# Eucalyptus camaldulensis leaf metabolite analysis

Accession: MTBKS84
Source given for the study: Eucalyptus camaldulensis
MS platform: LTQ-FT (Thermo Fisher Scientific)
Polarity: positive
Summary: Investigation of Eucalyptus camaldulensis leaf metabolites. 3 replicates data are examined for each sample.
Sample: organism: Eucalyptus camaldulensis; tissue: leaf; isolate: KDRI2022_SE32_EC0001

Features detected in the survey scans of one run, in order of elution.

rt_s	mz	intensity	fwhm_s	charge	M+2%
2463	543.318	5.2e4	33	-	-
2463	236.184	3.0e4	29	-	-
2463	457.368	1.6e4	24	1	-
2468	378.025	2.6e4	38	-	-
2468	388.151	1.8e4	11	-	-
2468	709.343	1.5e4	11	-	-
2468	704.387	1.3e4	8	-	-
2469	1032.463	1.3e4	11	-	-
2471	544.322	1.3e4	17	-	-
2471	629.406	1.1e4	12	-	-
2472	629.364	1.2e4	7	-	-
2474	563.249	3.3e4	9	-	-
2474	680.264	1.9e4	30	-	-
2475	638.207	5.1e4	21	1	-
2475	309.998	5.0e4	81	1	-
2475	319.621	4.7e4	18	-	-
2475	408.196	3.7e4	10	-	-
2475	557.322	1.4e4	9	2	-
2477	363.203	5.9e4	25	-	-
2477	251.092	4.8e4	14	-	-
2477	567.209	4.3e4	11	-	-
2477	388.151	2.6e4	10	-	-
2477	1294.507	2.5e4	13	1	-
2477	565.284	1.3e4	20	-	-
2479	251.093	6.5e4	13	-	-
2479	638.218	4.9e4	9	1	-
2479	638.251	3.2e4	19	1	51
2479	609.272	2.5e4	34	-	-
2479	235.184	1.9e4	13	-	-
2479	520.251	1.7e4	6	-	-
2479	320.123	1.6e4	17	-	-
2479	346.177	1.4e4	10	-	-
2479	363.197	1.3e4	9	-	-
2481	329.636	4.6e4	23	2	-
2482	702.264	5.1e4	10	2	-
2482	251.087	1.6e4	23	-	-
2482	363.194	1.3e4	17	-	-
2482	679.249	1.3e4	10	-	-
2484	380.033	6.4e4	83	-	-
2484	679.261	4.3e4	36	-	-
2484	330.146	4.1e4	17	-	-
2484	377.042	3.3e4	31	-	-
2487	810.402	2.4e4	13	-	-
2488	524.276	1.7e4	16	-	-
2488	501.169	1.2e4	6	-	-
2490	593.291	1.1e4	6	-	-
2491	551.284	2.3e4	9	1	-
2491	546.328	1.5e4	8	-	-
2496	308.001	7.6e4	26	-	-
2496	589.215	4.5e4	10	1	-
2496	1030.518	3.3e4	30	-	-
2496	1118.726	2.4e4	185	-	-
2496	311.995	2.3e4	59	-	-
2496	610.349	2.1e4	10	-	-
2496	952.514	2.0e4	11	-	-
2496	957.469	1.7e4	13	1	-
2496	455.280	1.6e4	38	1	-
2496	381.036	1.3e4	27	-	-
2496	1102.703	1.2e4	79	-	-
2496	1017.510	1.1e4	15	-	-
2496	679.332	1.1e4	19	-	-
2498	611.288	1.6e4	125	-	-
2498	593.277	1.6e4	87	-	-
2498	457.368	1.1e4	20	-	-
2501	376.028	3.0e4	72	1	89
2501	583.309	1.8e4	10	-	-
2504	1048.529	3.7e4	13	-	-
2504	1119.729	1.5e4	53	-	-
2504	469.354	1.4e4	25	-	-
2506	543.298	1.1e4	15	-	-
2508	671.294	3.9e4	20	1	-
2508	657.224	2.1e4	6	1	-
2508	629.272	1.2e4	18	-	-
2509	308.002	5.0e4	7	-	-
2509	427.124	1.6e4	12	-	-
2509	609.272	1.6e4	27	-	-
2511	336.150	1.3e4	18	-	-
2513	377.042	2.6e4	8	-	-
2514	581.187	3.4e4	14	1	-
2514	236.184	2.5e4	54	-	-
2514	1031.522	1.5e4	32	1	-
2518	638.225	1.3e4	19	-	-
2519	319.621	3.2e4	12	2	-
2519	790.460	2.7e4	12	1	-
2519	795.416	2.4e4	12	1	-
2519	567.278	1.2e4	9	-	-
2521	388.151	1.4e4	12	-	-
2523	524.276	1.8e4	19	1	-
2523	377.042	1.8e4	9	-	-
2525	571.266	1.1e4	19	-	-
2526	694.403	7.7e4	10	1	-
2526	699.324	2.2e4	10	1	-
2526	694.369	1.6e4	9	1	-
2526	659.365	1.1e4	9	-	-
2528	667.327	4.3e4	9	2	-
2528	677.376	3.9e4	10	1	-
2530	205.195	4.0e4	7	-	-
2530	205.192	1.7e4	9	-	-
2530	668.215	1.1e4	18	-	-
2532	646.204	5.2e4	31	1	7
2532	646.222	3.7e4	17	-	-
2533	329.134	5.8e4	12	2	-
2533	581.188	4.1e4	13	-	-
2533	205.195	3.7e4	11	-	-
2533	223.206	1.9e4	10	-	-
2533	463.415	1.7e4	10	-	-
2533	481.409	1.6e4	10	1	-
2533	205.193	1.5e4	13	-	-
2533	324.121	1.1e4	29	-	-
2535	679.260	2.9e4	18	1	-
2535	363.203	2.6e4	16	1	-
2535	449.247	1.6e4	13	2	-
2536	1313.550	3.4e4	10	1	25
2538	329.135	5.7e4	8	2	-
2538	251.092	2.6e4	18	1	-
2538	407.181	1.6e4	15	-	-
2538	329.129	1.3e4	10	-	-
2538	657.319	1.3e4	16	1	-
2538	407.199	1.2e4	11	-	-
2540	311.995	1.9e4	10	-	-
2540	723.353	1.2e4	8	2	-
2543	811.407	3.0e4	24	1	-
2545	806.455	3.5e4	10	1	-
2545	409.162	2.5e4	10	-	-
2545	404.207	2.2e4	10	-	-
2545	387.181	2.0e4	7	-	-
2545	455.279	1.3e4	12	-	-
2546	810.874	2.3e4	204	-	-
2546	379.039	1.8e4	26	-	-
2546	236.184	1.8e4	33	-	-
2548	235.177	4.6e4	71	-	-
2548	599.423	3.1e4	14	1	98
2550	599.386	5.7e4	12	1	10
2550	378.025	2.3e4	171	-	-
2550	609.272	1.6e4	181	-	-
2551	694.402	7.1e4	10	1	-
2551	599.400	1.7e4	12	-	-
2553	699.324	1.7e4	10	-	-
2553	694.369	1.5e4	8	1	-
2555	615.405	3.2e4	12	1	-
2555	677.376	2.3e4	10	1	-
2555	810.402	2.0e4	71	-	-
2555	311.995	1.7e4	16	-	-
2555	618.347	1.4e4	13	1	-
2555	455.279	1.2e4	8	-	-
2556	235.183	1.7e4	9	-	-
2564	540.613	2.0e4	53	-	-
2564	266.233	1.1e4	7	-	-
2566	257.080	1.2e4	5	-	-
2566	1123.724	1.1e4	148	-	-
2567	249.206	4.1e4	9	1	-
2567	311.995	1.6e4	5	-	-
2567	271.186	1.6e4	15	1	-
2569	271.183	2.7e4	15	1	-
2571	635.235	1.7e4	28	1	-
2573	671.293	1.5e4	16	1	-
2578	235.183	1.4e4	12	-	-
2580	271.190	2.6e4	21	-	-
2580	311.995	1.5e4	32	-	-
2588	236.184	2.1e4	33	-	-
2590	793.400	1.2e4	23	1	-
2592	788.444	1.3e4	16	1	-
2592	323.620	1.1e4	18	-	-
2594	278.212	2.6e4	12	-	-
2594	237.185	2.5e4	12	-	-
2594	376.035	1.7e4	80	1	-
2594	665.322	1.3e4	25	1	-
2596	665.352	7.2e4	23	1	6
2596	308.001	5.7e4	33	-	-
2596	380.033	4.2e4	35	1	10
2596	660.397	3.5e4	25	1	-
2596	376.028	2.6e4	142	-	-
2596	377.042	2.4e4	67	-	-
2596	311.995	1.5e4	23	-	-
2596	607.349	1.4e4	27	1	-
2596	1126.691	1.4e4	291	-	-
2596	625.359	1.4e4	14	-	-
2598	456.283	1.6e4	10	-	-
2600	271.188	1.1e4	25	-	-
2604	456.283	2.0e4	9	-	-
2604	540.613	1.8e4	37	-	-
2606	309.999	2.9e4	9	-	-
2606	445.296	1.3e4	17	-	-
2613	774.466	4.0e4	19	1	-
2613	779.421	3.9e4	19	1	-
2613	317.136	1.9e4	8	-	-
2613	646.222	1.3e4	19	-	-
2615	456.283	2.5e4	10	-	-
2619	646.204	2.2e4	23	-	-
2619	489.358	2.2e4	12	1	-
2619	311.995	1.8e4	6	-	-
2621	236.184	1.9e4	20	-	-
2623	473.290	2.6e4	56	-	-
2625	795.416	3.2e4	14	1	-
2625	455.265	1.8e4	60	1	-
2625	790.418	1.2e4	14	1	-
2625	611.288	1.1e4	170	-	-
2627	790.460	4.1e4	14	1	-
2629	308.001	5.1e4	21	-	-
2631	932.524	1.6e4	9	-	-
